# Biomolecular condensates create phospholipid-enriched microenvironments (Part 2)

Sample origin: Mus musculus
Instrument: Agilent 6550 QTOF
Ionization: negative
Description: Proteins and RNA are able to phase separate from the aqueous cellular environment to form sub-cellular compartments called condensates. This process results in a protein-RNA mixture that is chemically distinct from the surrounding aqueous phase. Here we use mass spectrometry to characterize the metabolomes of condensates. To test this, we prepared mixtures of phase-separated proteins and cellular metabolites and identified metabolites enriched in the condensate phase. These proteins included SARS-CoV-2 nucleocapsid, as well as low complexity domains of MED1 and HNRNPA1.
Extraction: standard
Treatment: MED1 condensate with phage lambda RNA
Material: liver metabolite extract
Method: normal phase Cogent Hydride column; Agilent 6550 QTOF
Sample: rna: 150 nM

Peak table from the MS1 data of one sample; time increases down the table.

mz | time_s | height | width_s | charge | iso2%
242.963 | 1426 | 1.2e4 | 26 | - | -
261.109 | 1426 | 8.2e3 | 19 | - | -
199.955 | 1426 | 7.2e3 | 6 | - | -
215.068 | 1428 | 4.1e4 | 111 | - | -
332.914 | 1428 | 2.0e4 | 104 | - | -
331.919 | 1428 | 1.1e4 | 77 | - | -
96.977 | 1428 | 1.0e4 | 68 | - | -
347.002 | 1428 | 8.5e3 | 9 | - | -
523.892 | 1428 | 7.5e3 | 18 | - | -
528.887 | 1429 | 2.6e4 | 125 | - | -
341.003 | 1429 | 1.5e4 | 88 | - | -
197.958 | 1429 | 1.3e4 | 85 | - | -
632.860 | 1429 | 1.1e4 | 75 | - | -
42.002 | 1430 | 9.9e3 | 61 | - | -
283.265 | 1430 | 7.5e3 | 6 | - | -
233.078 | 1431 | 2.9e4 | 96 | - | -
487.050 | 1432 | 1.5e4 | 83 | - | -
272.089 | 1432 | 8.8e3 | 42 | - | -
631.862 | 1433 | 1.0e4 | 75 | - | -
255.981 | 1433 | 8.9e3 | 24 | - | -
437.932 | 1434 | 2.0e4 | 106 | - | -
646.875 | 1435 | 7.7e3 | 21 | - | -
199.954 | 1435 | 7.4e3 | 5 | - | -
423.917 | 1436 | 3.3e4 | 151 | - | -
134.993 | 1436 | 1.1e4 | 49 | - | -
285.989 | 1437 | 2.4e4 | 8 | - | -
449.908 | 1437 | 1.5e4 | 36 | - | -
315.948 | 1438 | 4.6e4 | 187 | - | -
329.923 | 1438 | 1.1e4 | 79 | - | -
329.964 | 1440 | 1.4e4 | 95 | - | -
331.959 | 1440 | 8.4e3 | 27 | - | -
420.918 | 1441 | 2.3e4 | 116 | - | -
450.907 | 1441 | 1.5e4 | 93 | - | -
526.892 | 1441 | 1.1e4 | 74 | - | -
256.978 | 1442 | 1.8e4 | 121 | - | -
246.995 | 1442 | 1.2e4 | 12 | - | -
242.963 | 1442 | 1.2e4 | 12 | - | -
214.968 | 1442 | 1.0e4 | 81 | - | -
464.924 | 1442 | 8.7e3 | 21 | - | -
330.960 | 1443 | 3.0e4 | 166 | - | -
344.939 | 1443 | 2.6e4 | 126 | - | -
285.982 | 1443 | 2.5e4 | 61 | - | -
211.974 | 1443 | 1.4e4 | 91 | - | -
359.954 | 1444 | 1.7e4 | 102 | - | -
345.999 | 1445 | 4.0e4 | 193 | 1 | -
104.021 | 1445 | 9.9e3 | 28 | - | -
345.939 | 1446 | 2.6e4 | 173 | - | -
422.919 | 1446 | 1.4e4 | 91 | - | -
360.951 | 1449 | 2.4e4 | 150 | - | -
346.936 | 1451 | 3.9e4 | 175 | - | -
226.987 | 1451 | 2.3e4 | 154 | - | -
119.035 | 1452 | 1.6e4 | 93 | - | -
255.233 | 1452 | 1.1e4 | 49 | - | -
300.976 | 1456 | 1.6e4 | 103 | - | -
1034.991 | 1461 | 2.0e4 | 101 | - | -
120.977 | 1463 | 1.5e4 | 98 | - | -
244.984 | 1464 | 1.6e4 | 102 | - | -
68.996 | 1479 | 1.9e4 | 117 | - | -
289.274 | 1488 | 2.5e4 | 26 | - | -
137.992 | 1488 | 2.2e4 | 210 | - | -
344.939 | 1494 | 1.9e4 | 7 | - | -
123.012 | 1502 | 1.9e4 | 8 | - | -
256.978 | 1503 | 1.9e4 | 16 | - | -
285.984 | 1504 | 1.7e4 | 15 | - | -
262.069 | 1509 | 3.1e4 | 126 | - | -
226.988 | 1520 | 1.7e4 | 10 | - | -
167.019 | 1535 | 1.9e4 | 63 | - | -
156.003 | 1537 | 1.7e4 | 7 | - | -
300.985 | 1539 | 1.7e4 | 40 | - | -
270.994 | 1540 | 1.5e4 | 31 | - | -
134.993 | 1548 | 1.4e4 | 26 | - | -
152.007 | 1550 | 2.2e4 | 165 | - | -
335.047 | 1558 | 3.4e4 | 61 | - | -
299.991 | 1558 | 9.5e3 | 13 | - | -
311.969 | 1559 | 1.0e4 | 14 | - | -
357.029 | 1562 | 1.2e4 | 17 | - | -
326.986 | 1563 | 1.3e4 | 24 | - | -
88.988 | 1564 | 8.1e3 | 11 | - | -
163.988 | 1565 | 2.4e4 | 52 | - | -
178.004 | 1565 | 2.3e4 | 45 | - | -
193.016 | 1565 | 1.9e4 | 33 | - | -
308.998 | 1565 | 6.7e3 | 6 | - | -
253.999 | 1566 | 1.1e4 | 16 | - | -
649.120 | 1567 | 9.1e3 | 8 | - | -
343.004 | 1567 | 6.6e3 | 10 | - | -
251.006 | 1568 | 1.2e4 | 14 | - | -
298.007 | 1568 | 8.8e3 | 10 | - | -
103.004 | 1568 | 7.2e3 | 13 | - | -
294.016 | 1568 | 6.1e3 | 7 | - | -
337.017 | 1568 | 6.0e3 | 7 | - | -
132.014 | 1568 | 5.5e3 | 8 | - | -
252.999 | 1569 | 2.9e4 | 30 | - | -
605.156 | 1569 | 2.7e4 | 14 | 1 | -
627.138 | 1569 | 1.9e4 | 13 | - | -
341.011 | 1569 | 1.9e4 | 17 | - | -
295.012 | 1569 | 1.9e4 | 21 | - | -
142.021 | 1569 | 1.3e4 | 26 | - | -
254.994 | 1569 | 1.2e4 | 18 | - | -
209.992 | 1569 | 1.2e4 | 19 | - | -
322.006 | 1569 | 8.5e3 | 9 | - | -
208.992 | 1570 | 3.6e4 | 30 | - | -
252.003 | 1570 | 2.9e4 | 25 | - | -
225.004 | 1570 | 9.6e3 | 16 | - | -
268.015 | 1570 | 9.3e3 | 12 | - | -
323.003 | 1570 | 7.6e3 | 7 | - | -
312.023 | 1570 | 7.5e3 | 9 | - | -
278.995 | 1570 | 7.2e3 | 10 | - | -
142.994 | 1570 | 5.7e3 | 7 | - | -
405.095 | 1570 | 5.5e3 | 5 | - | -
297.006 | 1571 | 3.1e4 | 23 | - | -
354.032 | 1571 | 2.5e4 | 13 | - | -
207.995 | 1571 | 2.1e4 | 32 | - | -
355.029 | 1571 | 1.9e4 | 13 | - | -
339.019 | 1571 | 1.7e4 | 13 | - | -
277.999 | 1571 | 8.3e3 | 10 | - | -
269.011 | 1571 | 7.9e3 | 11 | - | -
366.013 | 1571 | 7.6e3 | 5 | - | -
338.022 | 1571 | 7.6e3 | 7 | - | -
321.008 | 1571 | 7.3e3 | 7 | - | -
288.034 | 1571 | 7.0e3 | 4 | - | -
299.003 | 1571 | 6.7e3 | 6 | - | -
391.006 | 1571 | 6.5e3 | 5 | - | -
189.036 | 1571 | 6.1e3 | 6 | - | -
287.035 | 1571 | 6.1e3 | 5 | - | -
352.035 | 1571 | 5.7e3 | 6 | - | -
365.017 | 1571 | 5.5e3 | 5 | - | -
296.009 | 1572 | 3.3e4 | 22 | - | -
353.034 | 1572 | 1.6e4 | 14 | - | -
621.130 | 1572 | 1.3e4 | 6 | - | -
643.111 | 1572 | 1.2e4 | 6 | - | -
373.003 | 1572 | 1.0e4 | 7 | - | -
276.055 | 1572 | 8.9e3 | 7 | - | -
133.011 | 1572 | 8.3e3 | 10 | - | -
665.094 | 1572 | 7.4e3 | 4 | - | -
380.028 | 1572 | 5.6e3 | 4 | - | -
113.990 | 1572 | 4.5e3 | 5 | - | -
131.014 | 1573 | 4.6e4 | 11 | - | -
310.025 | 1573 | 4.4e4 | 16 | - | -
148.028 | 1573 | 4.2e4 | 10 | - | -
311.022 | 1573 | 3.8e4 | 17 | - | -
130.018 | 1573 | 3.2e4 | 11 | - | -
304.053 | 1573 | 2.6e4 | 8 | - | -
309.028 | 1573 | 2.3e4 | 17 | - | -
163.041 | 1573 | 2.2e4 | 14 | - | -
351.022 | 1573 | 2.0e4 | 7 | - | -
222.011 | 1573 | 1.8e4 | 24 | - | -
151.021 | 1573 | 1.6e4 | 13 | - | -
259.050 | 1573 | 1.6e4 | 7 | - | -
162.044 | 1573 | 1.5e4 | 11 | - | -
238.037 | 1573 | 1.3e4 | 10 | - | -
239.032 | 1573 | 1.2e4 | 11 | - | -
150.024 | 1573 | 1.2e4 | 12 | - | -
147.031 | 1573 | 1.1e4 | 12 | - | -
231.051 | 1573 | 8.6e3 | 9 | - | -
224.008 | 1573 | 8.1e3 | 12 | - | -
206.999 | 1573 | 8.0e3 | 12 | - | -
172.029 | 1573 | 7.6e3 | 8 | - | -
303.056 | 1573 | 7.6e3 | 4 | - | -
277.051 | 1573 | 6.8e3 | 5 | - | -
117.020 | 1573 | 6.0e3 | 6 | - | -
259.001 | 1573 | 5.1e3 | 7 | - | -
174.025 | 1574 | 4.3e4 | 9 | - | -
175.021 | 1574 | 4.3e4 | 10 | - | -
267.014 | 1574 | 3.9e4 | 21 | - | -
266.018 | 1574 | 3.6e4 | 16 | - | -
193.030 | 1574 | 3.4e4 | 12 | - | -
194.031 | 1574 | 3.0e4 | 9 | - | -
233.045 | 1574 | 2.7e4 | 13 | 1 | 43
223.008 | 1574 | 2.6e4 | 30 | - | -
192.034 | 1574 | 2.5e4 | 13 | - | -
195.027 | 1574 | 2.4e4 | 12 | - | -
232.048 | 1574 | 2.2e4 | 12 | - | -
173.027 | 1574 | 2.2e4 | 9 | - | -
237.038 | 1574 | 1.7e4 | 8 | - | -
236.042 | 1574 | 1.5e4 | 7 | - | -
177.012 | 1574 | 1.2e4 | 10 | - | -
191.033 | 1574 | 1.2e4 | 10 | - | -
388.978 | 1574 | 1.2e4 | 5 | - | -
176.021 | 1574 | 1.0e4 | 9 | - | -
215.042 | 1574 | 8.5e3 | 8 | - | -
659.085 | 1574 | 8.0e3 | 4 | - | -
190.039 | 1574 | 6.7e3 | 6 | - | -
118.037 | 1574 | 6.4e3 | 12 | - | -
188.038 | 1574 | 6.3e3 | 5 | - | -
275.058 | 1574 | 6.0e3 | 5 | - | -
280.045 | 1574 | 5.3e3 | 5 | - | -
165.039 | 1575 | 3.1e4 | 17 | - | -
452.921 | 1579 | 4.6e4 | 4 | - | -
744.853 | 1579 | 4.4e4 | 4 | - | -
550.898 | 1579 | 3.7e4 | 4 | - | -
648.874 | 1579 | 3.3e4 | 4 | - | -
746.852 | 1579 | 2.5e4 | 4 | - | -
61.017 | 1579 | 2.2e4 | 53 | - | -
256.968 | 1579 | 2.1e4 | 4 | - | -
336.971 | 1579 | 1.9e4 | 4 | - | -
436.978 | 1579 | 1.9e4 | 6 | - | -
434.948 | 1579 | 1.8e4 | 4 | - | -
238.995 | 1579 | 1.5e4 | 6 | - | -
142.976 | 1579 | 1.3e4 | 7 | - | -
630.902 | 1579 | 9.5e3 | 4 | - | -
